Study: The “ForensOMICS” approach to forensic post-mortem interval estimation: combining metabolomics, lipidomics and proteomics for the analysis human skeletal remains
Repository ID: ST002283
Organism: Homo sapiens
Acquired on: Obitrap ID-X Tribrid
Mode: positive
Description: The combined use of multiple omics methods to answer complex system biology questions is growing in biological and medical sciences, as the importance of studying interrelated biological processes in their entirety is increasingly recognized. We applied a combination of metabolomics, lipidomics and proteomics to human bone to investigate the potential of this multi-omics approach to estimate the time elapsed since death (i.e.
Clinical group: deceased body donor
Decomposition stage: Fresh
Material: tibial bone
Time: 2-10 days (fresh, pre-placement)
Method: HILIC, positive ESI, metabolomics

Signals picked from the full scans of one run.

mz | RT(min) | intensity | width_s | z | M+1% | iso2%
636.444 | 5.65 | 1.1e5 | 6 | - | - | -
621.769 | 5.65 | 1.1e5 | 11 | 3 | 113 | -
685.564 | 5.65 | 1.1e5 | 2 | - | - | -
524.373 | 5.65 | 1.1e5 | 8 | - | - | -
565.360 | 5.65 | 1.0e5 | 9 | - | - | -
611.386 | 5.65 | 1.0e5 | 5 | - | - | -
804.487 | 5.65 | 1.0e5 | 2 | - | - | -
508.456 | 5.65 | 1.0e5 | 10 | - | - | -
923.636 | 5.65 | 9.8e4 | 3 | 1 | 66 | -
552.482 | 5.65 | 9.6e4 | 8 | 1 | 23 | -
596.508 | 5.65 | 9.5e4 | 16 | - | - | -
965.716 | 5.65 | 9.5e4 | 2 | - | - | -
757.033 | 5.65 | 9.4e4 | 2 | - | - | -
865.595 | 5.65 | 9.3e4 | 6 | 1 | 60 | -
349.183 | 5.65 | 9.1e4 | 5 | - | - | -
424.363 | 5.65 | 9.0e4 | 3 | - | - | -
833.637 | 5.65 | 8.7e4 | 2 | - | - | -
848.514 | 5.65 | 8.7e4 | 2 | - | - | -
885.547 | 5.65 | 7.9e4 | 9 | - | - | -
524.451 | 5.65 | 7.9e4 | 8 | - | - | -
612.503 | 5.65 | 7.7e4 | 21 | - | - | -
261.130 | 5.65 | 7.4e4 | 10 | - | - | -
496.420 | 5.65 | 7.4e4 | 5 | - | - | -
837.089 | 5.65 | 7.2e4 | 5 | - | - | -
646.969 | 5.65 | 7.2e4 | 3 | - | - | -
452.394 | 5.65 | 7.2e4 | 19 | - | - | -
716.435 | 5.65 | 7.0e4 | 4 | - | - | -
442.229 | 5.65 | 7.0e4 | 9 | - | - | -
668.982 | 5.65 | 7.0e4 | 3 | - | - | -
494.318 | 5.65 | 7.0e4 | 11 | - | - | -
393.209 | 5.65 | 6.8e4 | 5 | - | - | -
708.510 | 5.65 | 6.8e4 | 28 | - | - | -
320.207 | 5.65 | 6.6e4 | 6 | - | - | -
286.139 | 5.65 | 6.6e4 | 6 | - | - | -
859.101 | 5.65 | 6.5e4 | 3 | - | - | -
888.109 | 5.65 | 6.4e4 | 11 | - | - | -
284.206 | 5.65 | 6.3e4 | 8 | - | - | -
332.330 | 5.66 | 7.5e4 | 37 | - | - | -
646.467 | 5.69 | 2.2e5 | 14 | - | - | -
816.638 | 5.69 | 2.1e5 | 44 | - | - | -
173.462 | 5.69 | 1.9e5 | 4 | - | - | -
548.726 | 5.69 | 1.9e5 | 59 | - | - | -
721.505 | 5.69 | 1.7e5 | 17 | - | - | -
227.150 | 5.69 | 1.6e5 | 7 | - | - | -
438.378 | 5.69 | 1.3e5 | 33 | - | - | -
128.081 | 5.69 | 1.2e5 | 8 | - | - | -
700.555 | 5.69 | 1.1e5 | 19 | - | - | -
498.266 | 5.69 | 1.0e5 | 8 | - | - | -
887.607 | 5.69 | 1.0e5 | 3 | - | - | -
394.171 | 5.69 | 1.0e5 | 9 | - | - | -
536.402 | 5.69 | 9.0e4 | 16 | - | - | -
196.144 | 5.69 | 9.0e4 | 8 | - | - | -
413.214 | 5.69 | 8.9e4 | 11 | - | - | -
924.137 | 5.69 | 8.2e4 | 26 | - | - | -
316.197 | 5.69 | 8.2e4 | 7 | - | - | -
608.097 | 5.69 | 7.7e4 | 6 | - | - | -
394.352 | 5.69 | 7.0e4 | 51 | - | - | -
112.050 | 5.69 | 6.5e4 | 6 | - | - | -
341.181 | 5.70 | 8.1e4 | 10 | - | - | -
126.054 | 5.73 | 3.1e5 | 3 | - | - | -
390.174 | 5.73 | 2.2e5 | 8 | 1 | 21 | -
275.074 | 5.74 | 1.9e5 | 7 | - | - | -
396.187 | 5.74 | 7.0e4 | 11 | - | - | -
368.192 | 5.75 | 4.0e5 | 8 | 1 | 18 | -
194.128 | 5.75 | 3.9e5 | 6 | 1 | 11 | -
173.459 | 5.75 | 2.2e5 | 4 | - | - | -
157.108 | 5.75 | 2.1e5 | 7 | - | - | -
190.118 | 5.75 | 1.3e5 | 5 | - | - | -
426.245 | 5.75 | 1.1e5 | 7 | - | - | -
413.250 | 5.75 | 9.6e4 | 7 | - | - | -
404.190 | 5.75 | 6.4e4 | 9 | - | - | -
666.129 | 5.75 | 6.3e4 | 5 | - | - | -
382.208 | 5.76 | 1.2e5 | 9 | - | - | -
356.192 | 5.76 | 7.6e4 | 9 | - | - | -
231.144 | 5.77 | 3.9e5 | 7 | 1 | 10 | -
126.054 | 5.78 | 3.6e5 | 11 | - | - | -
143.117 | 5.81 | 7.3e4 | 8 | - | - | -
202.179 | 5.83 | 2.7e5 | 7 | 1 | 15 | -
266.110 | 5.84 | 1.0e5 | 7 | - | - | -
533.716 | 5.85 | 1.5e5 | 16 | - | - | -
173.462 | 5.85 | 1.2e5 | 5 | - | - | -
131.081 | 5.86 | 8.7e4 | 7 | - | - | -
511.828 | 5.86 | 7.7e4 | 2 | - | - | -
163.122 | 5.86 | 7.7e4 | 7 | - | - | -
626.396 | 5.86 | 6.7e4 | 7 | - | - | -
722.508 | 5.86 | 6.5e4 | 19 | - | - | -
539.382 | 5.89 | 9.1e4 | 8 | - | - | -
228.145 | 5.90 | 6.9e4 | 6 | - | - | -
778.044 | 5.92 | 2.4e5 | 29 | - | - | -
858.098 | 5.92 | 2.0e5 | 6 | 1 | 28 | -
880.110 | 5.92 | 1.9e5 | 2 | - | - | -
513.887 | 5.92 | 1.6e5 | 12 | - | - | -
771.049 | 5.92 | 1.4e5 | 8 | - | - | -
528.404 | 5.92 | 1.4e5 | 15 | - | - | -
607.093 | 5.92 | 1.3e5 | 23 | - | - | -
684.560 | 5.92 | 1.3e5 | 22 | - | - | -
371.203 | 5.92 | 1.2e5 | 3 | - | - | -
357.176 | 5.92 | 1.2e5 | 9 | - | - | -
964.711 | 5.92 | 1.1e5 | 16 | - | - | -
923.635 | 5.92 | 1.1e5 | 3 | - | - | -
636.778 | 5.92 | 9.9e4 | 5 | - | - | -
773.615 | 5.92 | 8.8e4 | 9 | - | - | -
305.156 | 5.92 | 8.6e4 | 3 | - | - | -
887.606 | 5.92 | 8.5e4 | 4 | - | - | -
902.625 | 5.92 | 8.5e4 | 3 | - | - | -
255.144 | 5.92 | 7.9e4 | 8 | - | - | -
480.425 | 5.92 | 7.7e4 | 6 | - | - | -
572.932 | 5.92 | 6.9e4 | 6 | - | - | -
272.207 | 5.92 | 6.7e4 | 3 | - | - | -
120.055 | 5.93 | 3.2e5 | 6 | - | - | -
369.176 | 5.93 | 2.1e5 | 11 | 1 | 12 | -
592.752 | 5.93 | 1.8e5 | 13 | - | - | -
358.207 | 5.93 | 1.7e5 | 7 | - | - | -
187.118 | 5.93 | 1.7e5 | 6 | - | - | -
534.051 | 5.93 | 1.5e5 | 10 | - | - | -
166.072 | 5.93 | 1.4e5 | 6 | - | - | -
386.203 | 5.93 | 1.4e5 | 12 | 1 | 28 | -
198.123 | 5.93 | 1.0e5 | 5 | - | - | -
498.266 | 5.93 | 1.0e5 | 8 | - | - | -
539.281 | 5.93 | 9.0e4 | 35 | 1 | 42 | -
169.097 | 5.93 | 8.9e4 | 22 | - | - | -
173.460 | 5.94 | 1.1e5 | 5 | - | - | -
285.155 | 5.99 | 9.9e4 | 12 | - | - | -
268.128 | 5.99 | 7.0e4 | 9 | - | - | -
194.128 | 6.00 | 3.5e5 | 5 | 1 | 12 | 11
408.185 | 6.00 | 2.8e5 | 8 | - | - | -
176.102 | 6.00 | 1.6e5 | 4 | - | - | -
439.229 | 6.00 | 1.5e5 | 9 | 1 | 24 | -
231.144 | 6.00 | 1.4e5 | 5 | - | - | -
461.211 | 6.00 | 1.2e5 | 8 | - | - | -
843.581 | 6.00 | 1.1e5 | 41 | 1 | 61 | -
201.134 | 6.00 | 8.8e4 | 5 | - | - | -
307.137 | 6.00 | 7.8e4 | 9 | - | - | -
174.013 | 6.00 | 7.4e4 | 8 | - | - | -
325.037 | 6.00 | 6.9e4 | 8 | - | - | -
270.144 | 6.01 | 2.5e5 | 9 | - | - | -
292.126 | 6.01 | 2.0e5 | 8 | - | - | -
364.149 | 6.01 | 1.8e5 | 6 | 1 | 22 | -
300.201 | 6.01 | 1.5e5 | 23 | - | - | -
593.086 | 6.01 | 1.3e5 | 4 | - | - | -
202.107 | 6.01 | 1.2e5 | 5 | - | - | -
744.581 | 6.01 | 1.1e5 | 42 | - | - | -
494.318 | 6.01 | 1.0e5 | 3 | - | - | -
156.101 | 6.01 | 1.0e5 | 6 | - | - | -
815.075 | 6.01 | 8.3e4 | 5 | - | - | -
680.477 | 6.01 | 8.0e4 | 22 | - | - | -
468.388 | 6.01 | 7.5e4 | 15 | - | - | -
214.118 | 6.01 | 6.4e4 | 5 | - | - | -
294.105 | 6.06 | 1.6e5 | 8 | - | - | -
308.121 | 6.06 | 7.7e4 | 9 | - | - | -
286.186 | 6.07 | 8.4e4 | 6 | - | - | -
272.123 | 6.08 | 2.0e5 | 11 | 1 | 14 | -
159.076 | 6.08 | 1.1e5 | 5 | - | - | -
594.444 | 6.08 | 2.3e5 | 44 | - | - | -
550.418 | 6.08 | 1.8e5 | 8 | - | - | -
286.139 | 6.08 | 1.7e5 | 9 | - | - | -
705.010 | 6.08 | 1.3e5 | 4 | - | - | -
583.408 | 6.08 | 1.1e5 | 10 | - | - | -
524.281 | 6.08 | 1.1e5 | 9 | - | - | -
563.736 | 6.08 | 1.1e5 | 12 | - | - | -
231.169 | 6.08 | 1.0e5 | 5 | - | - | -
472.251 | 6.08 | 9.5e4 | 6 | - | - | -
197.091 | 6.08 | 9.3e4 | 9 | - | - | -
842.524 | 6.08 | 9.2e4 | 4 | - | - | -
211.107 | 6.08 | 8.9e4 | 17 | - | - | -
279.105 | 6.08 | 8.2e4 | 4 | - | - | -
464.633 | 6.08 | 7.2e4 | 6 | - | - | -
266.110 | 6.08 | 6.9e4 | 8 | - | - | -
327.165 | 6.08 | 6.7e4 | 12 | - | - | -
209.095 | 6.08 | 6.7e4 | 5 | - | - | -
274.273 | 6.08 | 6.4e4 | 72 | - | - | -
945.648 | 6.08 | 6.2e4 | 14 | - | - | -
393.209 | 6.10 | 6.9e4 | 9 | - | - | -
252.095 | 6.12 | 1.8e5 | 8 | - | - | -
185.139 | 6.12 | 8.4e4 | 5 | - | - | -
197.103 | 6.12 | 7.1e4 | 6 | - | - | -
230.113 | 6.14 | 6.6e4 | 8 | - | - | -
406.169 | 6.15 | 1.8e5 | 7 | - | - | -
228.170 | 6.16 | 6.6e4 | 8 | - | - | -
278.110 | 6.17 | 4.0e5 | 11 | - | - | -
239.102 | 6.17 | 3.6e5 | 11 | - | - | -
384.188 | 6.17 | 3.6e5 | 6 | 1 | 14 | -
548.392 | 6.17 | 2.1e5 | 46 | - | - | -
131.094 | 6.17 | 2.0e5 | 6 | - | - | -
426.234 | 6.17 | 1.5e5 | 8 | - | - | -
778.545 | 6.17 | 1.2e5 | 47 | - | - | -
534.386 | 6.17 | 1.0e5 | 5 | - | - | -
524.372 | 6.17 | 1.0e5 | 18 | 3 | 97 | -
290.116 | 6.17 | 8.2e4 | 6 | - | - | -
301.186 | 6.17 | 7.3e4 | 13 | - | - | -
525.286 | 6.17 | 6.7e4 | 8 | - | - | -
196.069 | 6.20 | 1.2e5 | 5 | - | - | -
555.352 | 6.21 | 1.7e5 | 41 | - | - | -
187.155 | 6.24 | 1.5e5 | 6 | - | - | -
198.159 | 6.24 | 1.3e5 | 6 | - | - | -
173.461 | 6.24 | 1.2e5 | 2 | - | - | -
155.129 | 6.24 | 6.6e4 | 6 | - | - | -
293.121 | 6.25 | 1.8e5 | 8 | - | - | -
271.139 | 6.25 | 1.8e5 | 7 | - | - | -
254.113 | 6.26 | 2.1e5 | 8 | 1 | 10 | -
